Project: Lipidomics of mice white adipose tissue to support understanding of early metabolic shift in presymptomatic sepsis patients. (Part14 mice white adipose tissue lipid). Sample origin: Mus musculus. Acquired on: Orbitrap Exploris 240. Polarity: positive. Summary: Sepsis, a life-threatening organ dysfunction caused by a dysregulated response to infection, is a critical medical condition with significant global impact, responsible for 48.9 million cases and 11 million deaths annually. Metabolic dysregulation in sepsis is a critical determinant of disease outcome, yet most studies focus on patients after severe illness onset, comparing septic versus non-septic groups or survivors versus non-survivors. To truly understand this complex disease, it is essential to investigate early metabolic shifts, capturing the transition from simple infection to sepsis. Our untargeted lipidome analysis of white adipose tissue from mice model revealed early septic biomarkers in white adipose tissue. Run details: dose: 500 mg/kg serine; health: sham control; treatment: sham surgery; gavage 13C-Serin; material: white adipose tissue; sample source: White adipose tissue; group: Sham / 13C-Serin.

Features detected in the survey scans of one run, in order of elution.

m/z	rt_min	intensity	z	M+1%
295.299	2.90	8.8e5	1	21
542.442	2.90	8.5e5	-	-
449.114	2.93	7.7e5	-	-
684.258	2.94	5.0e6	1	46
241.074	2.94	4.5e6	-	-
642.210	2.94	3.4e6	1	64
227.451	2.94	1.6e6	-	-
242.074	2.94	1.1e6	-	-
225.043	2.95	6.4e6	-	-
203.086	2.95	4.7e6	-	-
299.062	2.95	4.0e6	-	-
630.125	2.95	2.9e6	-	-
429.089	2.95	2.8e6	-	-
297.083	2.95	2.5e6	-	-
285.010	2.95	2.5e6	-	-
653.121	2.95	2.5e6	-	-
207.033	2.95	2.3e6	-	-
359.028	2.95	2.1e6	-	-
268.978	2.95	1.9e6	-	-
577.126	2.95	1.6e6	-	-
655.205	2.95	1.6e6	-	-
669.220	2.95	1.5e6	-	-
227.447	2.95	1.4e6	-	-
315.093	2.95	1.1e6	-	-
630.261	2.96	3.3e6	-	-
248.059	2.96	1.6e6	-	-
281.052	2.96	1.2e6	-	-
375.095	2.96	1.1e6	-	-
227.022	2.97	1.7e6	-	-
672.206	2.97	1.2e6	-	-
477.355	3.02	9.8e5	1	24
456.368	3.02	8.2e5	1	37
572.453	3.04	8.9e5	1	30
209.190	3.04	7.8e5	-	-
742.636	3.04	7.6e5	-	-
435.345	3.04	7.5e5	1	29
747.592	3.05	5.6e6	1	44
763.566	3.05	1.6e6	1	44
443.268	3.05	1.6e6	1	27
433.329	3.05	1.5e6	1	31
516.389	3.05	1.5e6	1	33
746.596	3.05	1.3e6	-	-
312.362	3.05	1.1e6	1	30
515.329	3.06	2.5e6	1	34
588.418	3.06	2.1e6	1	45
201.112	3.06	1.3e6	-	-
548.371	3.07	5.1e6	1	29
211.206	3.07	1.2e6	-	-
500.395	3.07	1.1e6	1	28
570.353	3.07	9.4e5	1	38
214.918	3.07	8.5e5	-	-
419.313	3.08	1.4e6	1	27
722.497	3.09	7.5e5	1	38
649.124	3.12	8.2e5	1	44
688.161	3.12	7.9e5	1	70
319.263	3.13	2.3e6	1	24
487.376	3.14	6.2e6	1	30
764.159	3.14	1.0e6	1	59
560.371	3.15	6.7e6	1	32
447.383	3.15	3.7e6	1	29
482.422	3.15	8.4e5	1	31
684.460	3.16	1.7e6	1	51
355.321	3.16	1.5e6	1	22
739.606	3.17	4.5e6	1	39
763.566	3.17	3.6e6	1	49
741.640	3.17	3.0e6	-	-
736.597	3.17	2.3e6	2	95
818.566	3.17	1.4e6	1	50
741.583	3.17	1.2e6	1	40
397.272	3.17	1.2e6	-	-
762.569	3.17	8.4e5	-	-
557.443	3.18	5.7e6	2	63
443.268	3.18	3.5e6	1	24
746.595	3.18	3.2e6	-	-
359.316	3.18	2.9e6	1	23
341.305	3.18	2.6e6	1	22
769.575	3.18	2.6e6	1	42
770.535	3.18	2.5e6	1	54
791.548	3.18	1.5e6	1	43
1121.866	3.18	7.9e5	1	65
690.140	3.19	1.6e6	1	60
229.180	3.20	7.0e6	1	14
477.355	3.20	4.9e6	1	28
479.371	3.20	3.0e6	1	30
423.347	3.20	1.2e6	1	24
455.373	3.20	1.1e6	-	-
720.517	3.20	7.5e5	1	57
500.431	3.21	1.2e6	1	32
472.400	3.21	9.3e5	1	33
435.383	3.21	8.4e5	-	-
593.158	3.22	2.3e6	1	60
528.462	3.22	1.3e6	1	32
435.345	3.22	1.1e6	1	30
745.577	3.22	9.3e5	-	-
465.319	3.23	1.5e6	1	29
656.226	3.23	9.2e5	1	61
429.089	3.25	4.1e6	1	44
550.236	3.25	3.6e6	1	46
505.177	3.25	1.9e6	1	47
449.115	3.25	1.9e6	1	20
635.129	3.25	1.4e6	1	55
401.303	3.25	1.3e6	-	-
424.379	3.25	9.0e5	-	-
564.251	3.25	8.4e5	1	34
658.204	3.26	2.7e6	1	46
672.220	3.26	1.1e6	1	50
686.236	3.26	1.1e6	1	61
582.208	3.26	8.3e5	1	57
595.136	3.27	3.8e6	1	45
523.097	3.27	2.3e6	1	45
613.143	3.27	9.8e5	-	-
391.284	3.28	2.8e6	1	25
537.148	3.28	2.1e6	1	48
415.037	3.28	2.1e6	1	31
626.590	3.28	1.4e6	1	51
440.337	3.28	1.3e6	1	32
209.190	3.28	1.1e6	1	23
201.112	3.28	1.0e6	-	-
503.107	3.29	6.3e6	1	45
514.411	3.29	2.3e6	1	35
524.130	3.29	9.8e5	1	41
243.159	3.29	9.7e5	1	16
507.103	3.29	8.7e5	1	41
710.476	3.29	8.2e5	1	52
778.211	3.30	2.7e6	1	62
255.195	3.30	1.0e6	1	16
431.068	3.30	9.1e5	1	41
396.347	3.31	4.3e6	1	28
521.118	3.31	3.9e6	1	46
611.168	3.31	3.7e6	1	62
568.192	3.31	1.4e6	1	39
229.216	3.31	8.5e5	-	-
764.159	3.31	8.0e5	1	76
630.196	3.32	4.1e6	1	43
736.491	3.32	9.2e5	1	52
688.161	3.32	9.0e5	1	63
241.180	3.34	1.8e6	1	20
388.342	3.34	1.5e6	1	21
840.158	3.34	1.5e6	1	83
416.374	3.36	6.1e6	1	27
444.405	3.36	3.6e6	1	34
409.272	3.36	2.4e6	1	24
430.389	3.36	1.7e6	1	26
594.158	3.36	1.2e6	-	-
595.157	3.36	8.3e5	1	46
656.227	3.36	8.0e5	-	-
273.258	3.36	7.7e5	1	19
516.426	3.37	2.2e6	1	32
690.138	3.37	8.4e5	1	60
419.292	3.37	8.3e5	1	27
403.318	3.38	3.3e6	1	25
454.426	3.38	2.4e6	1	31
375.287	3.38	1.2e6	1	28
440.410	3.38	1.0e6	1	28
588.447	3.39	3.1e6	1	37
426.394	3.39	2.6e6	1	33
424.379	3.39	2.0e6	1	31
401.303	3.39	1.7e6	1	27
514.411	3.39	1.4e6	-	-
452.411	3.39	1.1e6	1	35
570.475	3.39	1.1e6	1	28
593.402	3.39	1.1e6	1	37
644.511	3.39	1.0e6	1	40
776.521	3.39	9.1e5	1	48
207.174	3.41	2.1e6	1	16
452.446	3.41	1.5e6	1	30
435.308	3.42	2.7e6	1	28
311.258	3.42	2.5e6	1	20
413.326	3.42	1.5e6	1	23
353.305	3.42	1.4e6	1	24
430.353	3.42	1.1e6	1	28
451.282	3.42	1.0e6	1	21
201.112	3.43	2.6e6	1	12
362.298	3.45	5.3e6	2	43
209.190	3.45	2.3e6	1	14
297.082	3.45	2.1e6	-	-
355.070	3.45	1.5e6	1	32
572.489	3.45	1.3e6	1	38
463.376	3.45	1.2e6	1	34
299.062	3.45	1.1e6	-	-
593.158	3.46	2.9e6	1	61
431.068	3.46	2.8e6	1	37
656.226	3.46	1.7e6	1	61
423.383	3.46	1.3e6	-	-
611.168	3.46	1.2e6	1	56
459.308	3.46	8.4e5	1	31
429.089	3.46	8.3e5	1	44
475.282	3.46	8.1e5	1	28
684.258	3.46	7.8e5	1	67
538.145	3.48	5.0e6	1	44
521.118	3.48	2.4e6	1	44
670.242	3.48	9.5e5	1	57
562.387	3.49	6.5e6	1	34
658.204	3.49	3.9e6	1	62
595.135	3.49	3.5e6	1	57
635.129	3.49	2.5e6	1	56
651.102	3.49	1.8e6	1	52
672.219	3.49	1.7e6	1	61
686.235	3.49	1.1e6	1	58
702.506	3.49	7.8e5	1	49
712.491	3.50	1.3e6	1	43
255.195	3.50	9.2e5	1	15
450.394	3.52	3.1e6	1	34
377.305	3.52	2.8e6	1	24
399.287	3.52	2.1e6	1	28
422.363	3.52	1.8e6	1	27
394.331	3.52	9.9e5	1	28
436.379	3.52	9.4e5	1	33
570.474	3.53	1.4e6	1	36
271.190	3.53	1.2e6	1	18
519.365	3.53	9.4e5	1	34
690.140	3.54	3.1e6	1	60
514.411	3.54	2.0e6	1	34
558.406	3.54	1.1e6	1	35
481.284	3.54	8.1e5	1	27
695.097	3.54	7.5e5	1	59
718.172	3.54	7.5e5	1	67
209.190	3.55	2.7e6	1	13
401.303	3.55	2.6e6	1	28
454.353	3.55	2.6e6	1	34
734.475	3.55	1.7e6	1	47
396.347	3.55	1.5e6	1	29
219.211	3.55	1.0e6	1	15
746.203	3.55	8.3e5	1	61
452.410	3.56	2.5e6	1	31
424.379	3.56	1.9e6	1	26
748.548	3.56	8.6e5	1	47
438.394	3.56	8.5e5	1	34
417.277	3.56	7.5e5	1	24
403.318	3.57	4.6e6	1	26
546.407	3.57	4.1e6	1	34
473.318	3.57	2.8e6	1	32
426.394	3.57	1.8e6	1	36
454.426	3.57	1.3e6	1	33
419.292	3.57	1.2e6	1	24
440.410	3.57	9.8e5	1	33
584.451	3.57	9.1e5	1	42
369.336	3.57	8.8e5	1	29
752.520	3.57	8.6e5	1	53
746.532	3.58	7.6e5	1	56
299.062	3.59	2.4e6	-	-
566.176	3.59	2.0e6	1	54
368.425	3.59	1.9e6	1	29
223.064	3.59	1.6e6	-	-
297.082	3.59	1.1e6	-	-
503.107	3.59	9.8e5	1	41
580.192	3.59	7.5e5	1	39
459.420	3.61	1.1e6	1	34
235.206	3.61	8.3e5	1	15
540.499	3.62	1.5e6	1	35
467.410	3.62	7.6e5	1	26
786.507	3.63	3.3e6	1	59
512.467	3.63	1.9e6	1	35
736.491	3.63	1.0e6	1	40
723.588	3.64	4.7e6	1	45
362.298	3.64	2.4e6	2	43
478.178	3.64	1.5e6	1	42
355.070	3.64	1.4e6	1	35
421.329	3.65	9.8e5	1	27
798.564	3.65	7.6e5	1	52
686.476	3.66	4.1e6	1	46
704.522	3.66	1.3e6	1	43
660.459	3.66	7.8e5	1	43
663.507	3.67	2.6e6	1	40
562.403	3.68	1.9e6	1	33
484.436	3.68	1.8e6	1	36
489.313	3.68	1.0e6	1	28
514.410	3.71	2.8e6	1	32
570.473	3.71	2.5e6	1	40
271.190	3.71	1.5e6	-	-
497.258	3.71	1.3e6	1	26
519.363	3.71	1.0e6	1	49
403.240	3.71	9.5e5	-	-
556.458	3.71	7.9e5	-	-
518.376	3.72	6.3e6	1	28
481.284	3.72	3.6e6	1	34
560.423	3.72	2.1e6	1	39
424.379	3.72	1.9e6	-	-
546.407	3.72	1.5e6	1	36
502.345	3.72	9.2e5	-	-
456.368	3.73	5.9e6	-	-
461.324	3.73	2.8e6	-	-
201.112	3.73	2.5e6	-	-
484.401	3.73	1.9e6	-	-
477.299	3.73	1.7e6	-	-
452.410	3.73	1.2e6	1	29
754.538	3.74	2.5e6	-	-
729.224	3.76	2.9e6	-	-
464.131	3.76	2.3e6	-	-
716.229	3.76	2.3e6	1	66
224.063	3.76	1.5e6	-	-
703.150	3.77	6.5e6	1	70
225.043	3.77	4.7e6	-	-
463.130	3.77	4.5e6	-	-
564.402	3.77	3.3e6	1	51
519.139	3.77	3.2e6	1	48
743.240	3.77	2.8e6	-	-
225.060	3.77	2.4e6	-	-
285.010	3.77	2.3e6	-	-
268.978	3.77	1.9e6	-	-
580.433	3.77	1.6e6	-	-
227.022	3.77	1.3e6	-	-
299.062	3.78	6.7e6	-	-
203.086	3.78	6.7e6	-	-
359.029	3.78	4.2e6	-	-
651.146	3.78	2.4e6	-	-
227.452	3.78	1.6e6	-	-
388.394	3.78	1.5e6	-	-
746.222	3.78	1.3e6	-	-
629.195	3.79	5.2e6	1	64
442.353	3.79	1.8e6	-	-
447.308	3.79	1.5e6	-	-
649.123	3.80	1.4e6	-	-
657.226	3.80	9.8e5	-	-
718.228	3.80	9.3e5	-	-
468.441	3.81	1.8e6	-	-
656.226	3.81	1.3e6	-	-
633.151	3.81	1.2e6	-	-
658.225	3.81	1.0e6	-	-
395.352	3.82	2.8e6	1	31
412.379	3.82	2.3e6	-	-
521.118	3.82	2.1e6	-	-
417.334	3.82	1.7e6	-	-
452.410	3.82	1.4e6	1	36
596.488	3.82	1.3e6	-	-
670.242	3.82	9.0e5	-	-
424.379	3.83	1.2e6	-	-
389.303	3.83	8.8e5	-	-
762.506	3.85	3.8e6	1	50
505.387	3.85	2.4e6	1	31
257.211	3.85	1.7e6	-	-
556.494	3.85	1.6e6	1	32
528.462	3.85	1.3e6	1	43
728.522	3.85	9.9e5	1	55
544.390	3.85	7.7e5	-	-
572.422	3.86	4.6e6	1	38
285.206	3.86	1.2e6	-	-
542.478	3.86	8.1e5	-	-
224.128	3.86	7.6e5	-	-
419.292	3.87	4.6e6	1	31
207.174	3.87	2.1e6	1	16
499.333	3.87	2.1e6	1	36
783.647	3.87	1.4e6	1	57
464.410	3.87	1.3e6	1	30
391.321	3.87	8.8e5	1	27
436.379	3.87	7.7e5	1	27
354.409	3.88	1.6e6	1	25
449.324	3.89	1.2e6	-	-
325.274	3.89	8.1e5	1	28
393.336	3.91	4.3e6	1	29
225.221	3.91	1.7e6	1	14
438.395	3.91	1.4e6	1	32
466.426	3.91	1.2e6	1	33
363.326	3.91	1.1e6	1	25
415.318	3.92	1.5e6	1	28
675.677	3.96	3.3e6	1	53
340.394	3.97	2.9e6	1	24
732.496	3.98	9.0e5	1	55
543.402	3.99	9.6e5	1	43
339.289	3.99	7.8e5	1	28
738.507	4.00	3.3e6	1	48
435.308	4.01	1.4e6	1	28
545.381	4.02	1.0e6	1	36
540.426	4.03	2.6e6	1	40
596.489	4.03	1.6e6	1	38
393.336	4.03	1.4e6	1	27
201.112	4.03	1.3e6	1	14
714.506	4.03	9.1e5	1	48
297.206	4.03	8.3e5	1	21
764.522	4.04	2.5e6	1	47
400.379	4.05	3.7e6	1	31
225.221	4.05	2.0e6	1	18
405.334	4.05	1.9e6	1	24
822.147	4.05	1.7e6	1	68
748.548	4.05	1.6e6	1	50
734.508	4.05	9.1e5	1	42
463.415	4.05	8.5e5	-	-
709.148	4.05	7.8e5	1	57
507.402	4.06	5.8e6	1	33
500.431	4.06	2.9e6	1	35
669.155	4.06	2.8e6	1	65
483.405	4.06	2.5e6	1	31
586.439	4.06	2.3e6	1	40
521.360	4.06	2.2e6	1	35
706.190	4.06	2.1e6	1	42
456.441	4.06	1.8e6	1	33
513.349	4.06	1.6e6	1	37
428.410	4.06	1.3e6	1	29
760.254	4.06	1.2e6	1	70
523.377	4.06	9.6e5	-	-
510.416	4.06	8.7e5	1	35
515.372	4.06	8.6e5	1	39
558.508	4.06	8.1e5	1	34
442.426	4.06	7.6e5	1	32
556.494	4.08	4.5e6	1	34
528.462	4.08	4.4e6	1	34
441.373	4.08	2.4e6	1	34
542.478	4.08	1.9e6	1	45
530.478	4.08	1.8e6	1	40
732.222	4.08	1.4e6	1	62
